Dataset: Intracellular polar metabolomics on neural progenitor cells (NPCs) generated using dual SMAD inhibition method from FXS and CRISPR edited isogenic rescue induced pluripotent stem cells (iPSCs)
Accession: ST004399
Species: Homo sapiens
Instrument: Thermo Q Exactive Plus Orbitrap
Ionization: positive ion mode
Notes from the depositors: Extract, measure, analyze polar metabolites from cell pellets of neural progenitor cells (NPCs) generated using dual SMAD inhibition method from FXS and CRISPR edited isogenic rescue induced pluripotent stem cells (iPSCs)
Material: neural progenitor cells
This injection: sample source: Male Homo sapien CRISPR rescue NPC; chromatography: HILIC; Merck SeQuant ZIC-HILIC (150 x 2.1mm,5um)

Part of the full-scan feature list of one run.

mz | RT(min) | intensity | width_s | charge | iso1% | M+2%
74.061 | 7.82 | 2.6e6 | 14 | 1 | 4 | -
102.055 | 7.82 | 2.5e6 | 11 | 1 | 5 | -
106.086 | 7.85 | 1.5e6 | 17 | 1 | 5 | -
104.107 | 7.87 | 2.8e6 | 11 | - | - | -
112.087 | 7.87 | 6.0e5 | 21 | - | - | -
88.076 | 7.89 | 9.0e6 | 13 | - | - | -
156.077 | 7.89 | 8.4e6 | 16 | 1 | 6 | -
110.071 | 7.89 | 2.6e6 | 16 | 1 | 5 | 4
111.055 | 7.89 | 1.4e6 | 10 | - | - | -
90.055 | 7.94 | 5.0e6 | 7 | - | - | -
166.097 | 7.94 | 5.3e5 | 37 | - | - | -
132.077 | 7.97 | 1.4e8 | 13 | 1 | 0 | -
114.066 | 7.97 | 6.7e6 | 7 | 1 | 5 | -
133.080 | 7.97 | 6.1e6 | 13 | 1 | 2 | -
104.107 | 7.97 | 4.8e6 | 9 | - | - | -
140.118 | 7.97 | 4.3e6 | 31 | 1 | 7 | -
138.102 | 7.97 | 4.1e6 | 21 | 1 | 8 | -
124.087 | 7.97 | 2.9e6 | 14 | - | - | -
126.103 | 7.97 | 2.0e6 | 19 | - | - | -
152.118 | 7.97 | 1.9e6 | 31 | 1 | 9 | -
203.175 | 7.97 | 1.7e6 | 31 | 1 | 10 | -
195.113 | 7.97 | 1.6e6 | 30 | 1 | 10 | -
111.092 | 7.97 | 1.6e6 | 54 | - | - | -
133.074 | 7.97 | 1.5e6 | 13 | 1 | 5 | -
141.102 | 7.97 | 1.3e6 | 66 | - | - | -
95.061 | 7.97 | 1.2e6 | 70 | 1 | 6 | -
212.139 | 7.97 | 1.1e6 | 33 | 1 | 15 | -
177.102 | 7.97 | 1.0e6 | 30 | - | - | -
213.123 | 7.97 | 1.0e6 | 30 | - | - | -
194.129 | 7.97 | 9.2e5 | 34 | 1 | 14 | -
230.150 | 7.97 | 8.1e5 | 31 | 1 | 13 | -
154.134 | 7.97 | 8.1e5 | 66 | - | - | -
252.144 | 7.97 | 7.8e5 | 165 | - | - | -
176.118 | 7.97 | 7.3e5 | 20 | - | - | -
170.129 | 7.97 | 5.7e5 | 56 | - | - | -
151.086 | 7.97 | 5.4e5 | 30 | - | - | -
153.102 | 7.97 | 4.7e5 | 31 | - | - | -
74.097 | 7.99 | 7.2e6 | 11 | - | - | -
258.110 | 7.99 | 1.8e6 | 13 | 1 | 8 | -
127.087 | 7.99 | 1.4e6 | 44 | - | - | -
130.050 | 7.99 | 1.3e6 | 4 | - | - | -
86.097 | 7.99 | 6.6e5 | 37 | - | - | -
88.076 | 8.04 | 1.0e7 | 26 | - | - | -
105.102 | 8.04 | 1.0e7 | 40 | - | - | -
114.066 | 8.04 | 5.0e6 | 7 | - | - | -
104.118 | 8.04 | 3.8e6 | 26 | - | - | -
72.081 | 8.04 | 1.7e6 | 56 | 1 | 6 | -
132.073 | 8.04 | 4.6e5 | 6 | - | - | -
129.066 | 8.06 | 1.8e7 | 14 | 1 | 5 | -
83.061 | 8.06 | 2.9e6 | 10 | 1 | 6 | -
87.092 | 8.06 | 2.1e6 | 18 | - | - | -
151.047 | 8.06 | 5.0e5 | 6 | - | - | -
144.113 | 8.06 | 4.6e5 | 57 | - | - | -
104.107 | 8.09 | 3.4e6 | 6 | 1 | 9 | -
84.045 | 8.11 | 1.2e7 | 4 | - | - | -
191.040 | 8.11 | 8.3e5 | 20 | - | - | -
83.061 | 8.13 | 2.4e6 | 13 | 1 | 7 | -
101.071 | 8.13 | 2.3e6 | 6 | - | - | -
151.048 | 8.13 | 1.7e6 | 17 | - | - | -
84.045 | 8.16 | 2.8e7 | 4 | 1 | 6 | -
169.058 | 8.16 | 8.2e6 | 18 | 1 | 6 | -
131.118 | 8.16 | 3.7e6 | 20 | 1 | 7 | -
152.032 | 8.16 | 1.0e6 | 17 | - | - | -
234.077 | 8.18 | 2.8e6 | 21 | 1 | 9 | 6
250.051 | 8.18 | 2.5e6 | 21 | 1 | 7 | 9
115.087 | 8.18 | 8.9e5 | 11 | - | - | -
147.070 | 8.18 | 8.5e5 | 7 | - | - | -
153.066 | 8.18 | 6.7e5 | 10 | - | - | -
146.165 | 8.18 | 5.6e5 | 58 | - | - | -
84.045 | 8.20 | 4.3e7 | 6 | 1 | 4 | -
86.060 | 8.20 | 2.0e6 | 21 | - | - | -
156.042 | 8.20 | 9.3e5 | 30 | - | - | -
185.032 | 8.20 | 6.8e5 | 11 | - | - | -
147.076 | 8.23 | 1.9e8 | 13 | 1 | 0 | 1
130.050 | 8.23 | 1.8e8 | 13 | 1 | 0 | 1
148.079 | 8.23 | 1.1e7 | 13 | 1 | 2 | -
131.053 | 8.23 | 1.1e7 | 13 | 1 | 3 | -
664.115 | 8.23 | 4.8e6 | 13 | 1 | 28 | 7
101.071 | 8.23 | 4.0e6 | 10 | 1 | 4 | -
102.055 | 8.23 | 1.1e6 | 13 | - | - | -
332.561 | 8.23 | 9.5e5 | 11 | 2 | 28 | -
110.027 | 8.23 | 8.4e5 | 13 | - | - | -
123.055 | 8.25 | 6.9e6 | 64 | - | - | -
171.076 | 8.25 | 4.9e6 | 13 | 1 | 10 | -
148.073 | 8.25 | 1.5e6 | 13 | - | - | -
146.092 | 8.25 | 1.3e6 | 13 | - | - | -
103.087 | 8.25 | 6.7e5 | 14 | - | - | -
80.050 | 8.25 | 4.5e5 | 18 | - | - | -
104.118 | 8.30 | 3.4e6 | 28 | - | - | -
576.192 | 8.32 | 9.4e5 | 14 | 1 | 25 | -
365.105 | 8.35 | 9.3e6 | 11 | 1 | 14 | 3
133.061 | 8.35 | 2.0e6 | 13 | 1 | 5 | -
381.079 | 8.35 | 5.3e5 | 13 | - | - | -
280.186 | 8.37 | 6.3e5 | 46 | 1 | 12 | -
88.076 | 8.39 | 1.1e7 | 6 | - | - | -
473.119 | 8.42 | 6.4e5 | 11 | 1 | 16 | -
211.107 | 8.42 | 5.5e5 | 13 | 1 | 15 | -
110.060 | 8.42 | 4.5e5 | 57 | - | - | -
136.062 | 8.44 | 6.5e6 | 38 | - | - | -
113.107 | 8.44 | 3.3e6 | 26 | - | - | -
125.071 | 8.44 | 1.5e6 | 16 | - | - | -
164.118 | 8.44 | 1.1e6 | 19 | 1 | 11 | -
144.982 | 8.44 | 6.1e5 | 53 | - | - | -
182.129 | 8.44 | 5.2e5 | 24 | - | - | -
102.092 | 8.44 | 4.9e5 | 119 | - | - | -
165.102 | 8.46 | 1.0e6 | 17 | 1 | 10 | -
74.097 | 8.49 | 7.0e6 | 34 | - | - | -
202.071 | 8.49 | 6.2e5 | 11 | 1 | 10 | -
90.092 | 8.51 | 1.0e6 | 27 | - | - | -
147.113 | 8.54 | 5.8e5 | 61 | - | - | -
308.090 | 8.56 | 1.1e7 | 14 | 1 | 11 | 4
104.071 | 8.56 | 1.8e6 | 17 | 1 | 4 | -
70.066 | 8.56 | 4.6e5 | 78 | - | - | -
88.076 | 8.58 | 1.2e7 | 34 | - | - | -
105.102 | 8.58 | 1.2e7 | 21 | 1 | 5 | -
330.072 | 8.58 | 3.6e6 | 11 | 1 | 11 | 5
87.092 | 8.58 | 1.9e6 | 14 | - | - | -
106.050 | 8.61 | 1.7e6 | 11 | - | - | -
127.087 | 8.61 | 1.2e6 | 18 | - | - | -
192.024 | 8.61 | 4.6e5 | 11 | - | - | -
148.065 | 8.63 | 5.2e5 | 11 | - | - | -
130.050 | 8.65 | 3.8e7 | 13 | 1 | 6 | 1
84.045 | 8.65 | 2.2e7 | 11 | 1 | 5 | -
250.093 | 8.65 | 1.7e6 | 30 | - | - | -
171.076 | 8.65 | 1.1e6 | 11 | 1 | 12 | -
148.060 | 8.68 | 9.2e7 | 11 | 1 | 6 | 1
399.144 | 8.68 | 8.7e6 | 11 | 1 | 15 | 4
102.055 | 8.68 | 7.0e6 | 10 | 1 | 4 | -
104.118 | 8.68 | 3.2e6 | 7 | - | - | -
72.081 | 8.68 | 1.6e6 | 17 | - | - | -
114.103 | 8.68 | 1.4e6 | 53 | - | - | -
118.061 | 8.68 | 9.5e5 | 11 | - | - | -
340.027 | 8.70 | 9.5e5 | 16 | - | - | -
284.032 | 8.70 | 7.1e5 | 21 | - | - | -
113.107 | 8.73 | 4.1e6 | 7 | - | - | -
179.154 | 8.73 | 8.9e5 | 18 | - | - | -
128.118 | 8.73 | 7.8e5 | 84 | - | - | -
298.096 | 8.73 | 7.4e5 | 14 | - | - | -
206.055 | 8.75 | 3.5e6 | 20 | 1 | 7 | -
86.097 | 8.75 | 2.7e6 | 6 | - | - | -
222.029 | 8.75 | 9.9e5 | 20 | - | - | -
184.096 | 8.75 | 6.2e5 | 16 | - | - | -
184.057 | 8.75 | 5.7e5 | 7 | - | - | -
262.050 | 8.77 | 1.8e7 | 16 | 1 | 4 | 4
185.070 | 8.77 | 1.4e6 | 14 | - | - | -
184.073 | 8.80 | 3.8e8 | 14 | 1 | 5 | 1
125.000 | 8.80 | 1.7e6 | 14 | - | - | -
98.984 | 8.80 | 6.3e5 | 14 | - | - | -
367.139 | 8.82 | 2.8e7 | 11 | 1 | 11 | 2
104.107 | 8.82 | 6.2e6 | 8 | - | - | -
136.062 | 8.82 | 4.7e6 | 6 | - | - | -
395.160 | 8.82 | 1.2e6 | 17 | 1 | 21 | -
550.204 | 8.82 | 6.1e5 | 9 | 1 | 17 | -
263.049 | 8.82 | 5.1e5 | 16 | - | - | -
427.105 | 8.84 | 5.1e6 | 13 | 1 | 13 | 2
184.065 | 8.84 | 2.4e6 | 11 | - | - | -
134.045 | 8.84 | 2.3e6 | 10 | - | - | -
184.080 | 8.84 | 2.2e6 | 14 | - | - | -
389.121 | 8.84 | 1.3e6 | 16 | 1 | 13 | -
88.040 | 8.84 | 6.9e5 | 11 | - | - | -
449.087 | 8.84 | 5.0e5 | 16 | 1 | 18 | -
184.052 | 8.87 | 4.6e5 | 14 | - | - | -
130.050 | 8.89 | 2.8e6 | 10 | - | - | -
90.092 | 8.91 | 1.1e6 | 9 | - | - | -
74.097 | 8.94 | 7.4e6 | 13 | - | - | -
316.190 | 8.94 | 5.5e5 | 16 | 1 | 25 | -
105.102 | 8.99 | 9.1e6 | 16 | - | - | -
104.107 | 8.99 | 7.1e6 | 29 | - | - | -
86.097 | 9.01 | 1.4e7 | 11 | 1 | 5 | -
428.036 | 9.06 | 5.2e5 | 20 | - | - | -
489.114 | 9.08 | 9.2e5 | 11 | 1 | 16 | -
74.097 | 9.11 | 7.9e6 | 13 | 1 | 5 | -
114.066 | 9.11 | 6.7e6 | 13 | 1 | 5 | -
212.043 | 9.11 | 1.7e6 | 11 | 1 | 6 | -
204.086 | 9.11 | 1.7e6 | 13 | 1 | 7 | -
132.077 | 9.11 | 4.7e5 | 14 | - | - | -
608.088 | 9.13 | 1.3e6 | 13 | 1 | 22 | 5
138.055 | 9.13 | 1.0e6 | 9 | 1 | 9 | -
124.087 | 9.20 | 1.7e6 | 14 | - | - | -
88.076 | 9.22 | 1.2e7 | 13 | - | - | -
105.102 | 9.22 | 1.1e7 | 7 | 1 | 5 | -
86.097 | 9.22 | 9.8e6 | 16 | - | - | -
111.092 | 9.22 | 1.1e6 | 19 | - | - | -
139.123 | 9.22 | 5.9e5 | 9 | - | - | -
112.051 | 9.22 | 4.6e5 | 26 | - | - | -
127.087 | 9.25 | 6.3e5 | 65 | 1 | 8 | -
127.123 | 9.25 | 5.7e5 | 76 | - | - | -
74.097 | 9.27 | 7.1e6 | 9 | - | - | -
147.113 | 9.27 | 5.4e5 | 13 | - | - | -
89.079 | 9.30 | 5.8e5 | 37 | - | - | -
88.076 | 9.39 | 1.2e7 | 16 | - | - | -
123.055 | 9.39 | 4.6e6 | 44 | - | - | -
104.107 | 9.42 | 1.2e7 | 9 | - | - | -
126.103 | 9.42 | 7.7e5 | 39 | - | - | -
164.008 | 9.42 | 5.7e5 | 14 | - | - | -
220.003 | 9.42 | 5.1e5 | 13 | - | - | -
343.012 | 9.42 | 4.7e5 | 10 | - | - | -
283.045 | 9.44 | 8.0e5 | 11 | - | - | -
142.026 | 9.46 | 6.4e6 | 17 | 1 | 2 | 1
104.107 | 9.49 | 1.3e7 | 16 | - | - | -
123.055 | 9.54 | 5.3e6 | 7 | - | - | -
114.091 | 9.58 | 1.8e6 | 9 | - | - | -
124.087 | 9.63 | 1.8e6 | 13 | - | - | -
223.074 | 9.63 | 7.5e5 | 11 | 1 | 10 | -
74.097 | 9.66 | 8.4e6 | 10 | - | - | -
111.092 | 9.73 | 1.2e6 | 24 | - | - | -
119.090 | 9.73 | 8.9e5 | 89 | - | - | -
74.097 | 9.75 | 8.2e6 | 10 | - | - | -
131.118 | 9.75 | 7.3e6 | 19 | 1 | 6 | -
114.091 | 9.75 | 3.2e6 | 11 | 1 | 7 | -
126.055 | 9.75 | 1.8e6 | 17 | - | - | -
168.069 | 9.75 | 8.2e5 | 7 | - | - | -
447.067 | 9.75 | 4.8e5 | 10 | 1 | 10 | -
324.058 | 9.75 | 4.6e5 | 11 | 1 | 10 | -
104.107 | 9.82 | 2.5e7 | 9 | - | - | -
124.087 | 9.82 | 1.8e6 | 9 | - | - | -
104.107 | 9.92 | 3.2e7 | 13 | 1 | 0 | -
105.111 | 9.92 | 1.9e6 | 19 | 1 | 5 | -
90.092 | 9.92 | 1.4e6 | 26 | - | - | -
176.118 | 9.92 | 8.4e5 | 32 | 1 | 12 | -
212.139 | 9.92 | 6.4e5 | 32 | 1 | 11 | -
405.009 | 9.94 | 1.4e6 | 13 | 1 | 12 | 5
508.002 | 9.97 | 1.9e6 | 16 | 1 | 13 | 4
124.087 | 9.97 | 1.7e6 | 7 | - | - | -
422.035 | 9.97 | 4.6e5 | 13 | - | - | -
366.096 | 10.04 | 3.9e7 | 11 | 1 | 13 | 4
237.054 | 10.04 | 9.9e5 | 11 | 1 | 8 | -
388.078 | 10.04 | 7.9e5 | 13 | 1 | 13 | -
136.062 | 10.11 | 1.1e7 | 62 | - | - | -
265.111 | 10.11 | 1.4e6 | 29 | 1 | 12 | 7
111.092 | 10.11 | 1.0e6 | 16 | - | - | -
122.071 | 10.11 | 6.0e5 | 36 | - | - | -
303.064 | 10.11 | 4.7e5 | 13 | - | - | -
74.097 | 10.16 | 7.2e6 | 7 | - | - | -
105.102 | 10.16 | 1.8e6 | 22 | - | - | -
305.097 | 10.23 | 1.1e7 | 11 | 1 | 13 | 2
350.155 | 10.23 | 7.4e6 | 13 | 1 | 14 | 2
130.050 | 10.23 | 1.1e6 | 9 | 1 | 7 | -
84.045 | 10.23 | 8.1e5 | 14 | 1 | 6 | -
148.060 | 10.25 | 5.5e6 | 11 | 1 | 6 | -
327.079 | 10.25 | 8.7e5 | 11 | 1 | 14 | -
74.097 | 10.28 | 7.1e6 | 9 | - | - | -
88.076 | 10.28 | 4.4e6 | 32 | - | - | -
164.118 | 10.28 | 1.7e6 | 43 | 1 | 11 | -
74.097 | 10.35 | 7.8e6 | 13 | - | - | -
124.087 | 10.37 | 1.7e6 | 50 | - | - | -
165.102 | 10.40 | 2.1e6 | 59 | 1 | 10 | -
182.129 | 10.42 | 7.1e5 | 50 | - | - | -
74.097 | 10.52 | 7.3e6 | 6 | - | - | -
111.092 | 10.52 | 1.3e6 | 13 | - | - | -
139.123 | 10.52 | 6.8e5 | 124 | - | - | -
183.113 | 10.52 | 4.6e5 | 55 | - | - | -
242.642 | 10.54 | 4.6e5 | 16 | 2 | 23 | -
151.086 | 10.61 | 5.8e5 | 75 | 1 | 9 | -
194.129 | 10.61 | 5.4e5 | 96 | - | - | -
74.097 | 10.64 | 7.6e6 | 10 | - | - | -
88.076 | 10.64 | 4.8e6 | 26 | - | - | -
177.102 | 10.66 | 1.2e6 | 73 | - | - | -
195.113 | 10.66 | 1.2e6 | 74 | 1 | 11 | -
111.092 | 10.66 | 1.1e6 | 16 | - | - | -
213.123 | 10.69 | 4.8e5 | 85 | 1 | 12 | -
162.112 | 10.71 | 4.7e5 | 58 | - | - | -
613.158 | 10.78 | 9.2e5 | 12 | 1 | 24 | 10
88.076 | 10.97 | 4.9e6 | 9 | - | - | -
105.102 | 10.97 | 2.7e6 | 50 | - | - | -
124.087 | 10.97 | 1.4e6 | 9 | - | - | -
111.092 | 11.02 | 1.0e6 | 64 | - | - | -
95.061 | 11.07 | 5.8e5 | 23 | - | - | -
104.107 | 11.14 | 1.7e6 | 16 | - | - | -
119.090 | 11.14 | 7.3e5 | 13 | - | - | -
74.097 | 11.21 | 7.1e6 | 7 | - | - | -
90.092 | 11.21 | 1.9e6 | 23 | - | - | -
74.097 | 11.29 | 7.0e6 | 7 | - | - | -
90.092 | 11.36 | 9.3e5 | 6 | - | - | -
104.107 | 11.38 | 1.3e6 | 46 | - | - | -
119.090 | 11.38 | 7.1e5 | 104 | - | - | -
88.076 | 11.41 | 5.4e6 | 26 | - | - | -
74.097 | 11.43 | 7.0e6 | 10 | - | - | -
139.123 | 11.60 | 6.1e5 | 68 | - | - | -
74.097 | 11.82 | 7.1e6 | 6 | - | - | -
124.087 | 11.86 | 1.3e6 | 13 | - | - | -
90.092 | 11.94 | 1.0e6 | 77 | - | - | -
124.087 | 12.03 | 1.3e6 | 23 | - | - | -
127.087 | 12.03 | 4.7e5 | 17 | - | - | -
74.097 | 12.08 | 7.6e6 | 25 | - | - | -
111.092 | 12.08 | 9.5e5 | 32 | - | - | -
88.076 | 12.13 | 5.8e6 | 16 | - | - | -
88.076 | 12.28 | 6.0e6 | 25 | - | - | -
95.061 | 12.28 | 6.7e5 | 69 | - | - | -
105.102 | 12.30 | 3.7e6 | 98 | - | - | -
137.071 | 12.40 | 9.6e5 | 9 | - | - | -
124.087 | 12.44 | 1.3e6 | 70 | - | - | -
147.113 | 12.49 | 1.4e6 | 32 | 1 | 7 | -
322.076 | 12.52 | 1.2e7 | 13 | 1 | 12 | 2
367.134 | 12.52 | 8.3e6 | 13 | 1 | 14 | 3
344.058 | 12.52 | 3.3e6 | 13 | 1 | 12 | 3
304.066 | 12.52 | 1.4e6 | 13 | 1 | 12 | -
137.071 | 12.52 | 1.4e6 | 20 | - | - | -
130.086 | 12.52 | 7.7e5 | 26 | 1 | 7 | -
84.081 | 12.52 | 6.1e5 | 30 | 1 | 7 | -
276.071 | 12.52 | 5.3e5 | 13 | 1 | 13 | -
286.055 | 12.54 | 4.5e5 | 13 | 1 | 15 | -
74.097 | 12.56 | 7.7e6 | 6 | - | - | -
139.123 | 12.71 | 6.1e5 | 33 | - | - | -
88.076 | 12.76 | 6.7e6 | 22 | - | - | -
123.055 | 12.76 | 6.1e6 | 208 | - | - | -
74.097 | 12.93 | 8.2e6 | 49 | - | - | -
90.092 | 12.95 | 1.1e6 | 29 | - | - | -
175.119 | 13.00 | 1.7e7 | 22 | 1 | 7 | -
105.102 | 13.02 | 4.7e6 | 23 | - | - | -
95.061 | 13.05 | 7.4e5 | 139 | - | - | -
130.097 | 13.07 | 5.9e5 | 28 | - | - | -
127.087 | 13.14 | 4.5e5 | 32 | - | - | -
88.076 | 13.26 | 7.2e6 | 22 | - | - | -
105.102 | 13.29 | 4.8e6 | 20 | - | - | -
112.087 | 13.34 | 1.8e6 | 28 | - | - | -
90.092 | 13.53 | 1.1e6 | 49 | - | - | -
88.076 | 13.63 | 7.3e6 | 12 | - | - | -
105.102 | 13.63 | 4.9e6 | 17 | - | - | -
105.102 | 13.84 | 5.2e6 | 12 | - | - | -
74.097 | 13.89 | 8.3e6 | 39 | - | - | -
96.081 | 13.92 | 4.8e5 | 241 | - | - | -
127.087 | 13.94 | 4.8e5 | 22 | - | - | -
88.076 | 14.04 | 7.7e6 | 29 | - | - | -
105.102 | 14.04 | 5.3e6 | 12 | - | - | -
127.087 | 14.13 | 4.8e5 | 7 | - | - | -
90.092 | 14.16 | 1.7e6 | 10 | - | - | -
105.102 | 14.21 | 5.4e6 | 12 | - | - | -
74.097 | 14.26 | 7.6e6 | 9 | - | - | -
127.087 | 14.28 | 4.8e5 | 9 | - | - | -
74.097 | 14.45 | 8.1e6 | 9 | - | - | -
74.097 | 14.59 | 8.6e6 | 14 | - | - | -
123.055 | 14.59 | 6.9e6 | 96 | - | - | -
88.076 | 14.62 | 8.2e6 | 10 | - | - | -
105.102 | 14.62 | 5.9e6 | 19 | - | - | -
88.076 | 14.91 | 8.1e6 | 14 | - | - | -
105.102 | 14.91 | 6.1e6 | 22 | - | - | -
90.092 | 15.17 | 1.3e6 | 68 | - | - | -
74.097 | 15.51 | 9.1e6 | 49 | - | - | -
105.102 | 15.51 | 6.2e6 | 33 | - | - | -
127.087 | 15.68 | 5.3e5 | 112 | 1 | 8 | -
74.097 | 15.70 | 8.7e6 | 7 | - | - | -
74.097 | 15.82 | 9.1e6 | 7 | - | - | -
105.103 | 15.85 | 6.1e6 | 17 | - | - | -
88.076 | 15.90 | 8.4e6 | 16 | - | - | -
90.092 | 15.90 | 1.2e6 | 45 | - | - | -
130.159 | 15.99 | 8.8e5 | 379 | - | - | -
105.102 | 16.31 | 7.2e6 | 19 | - | - | -
88.076 | 16.38 | 9.8e6 | 28 | - | - | -
88.076 | 16.43 | 9.4e6 | 10 | - | - | -
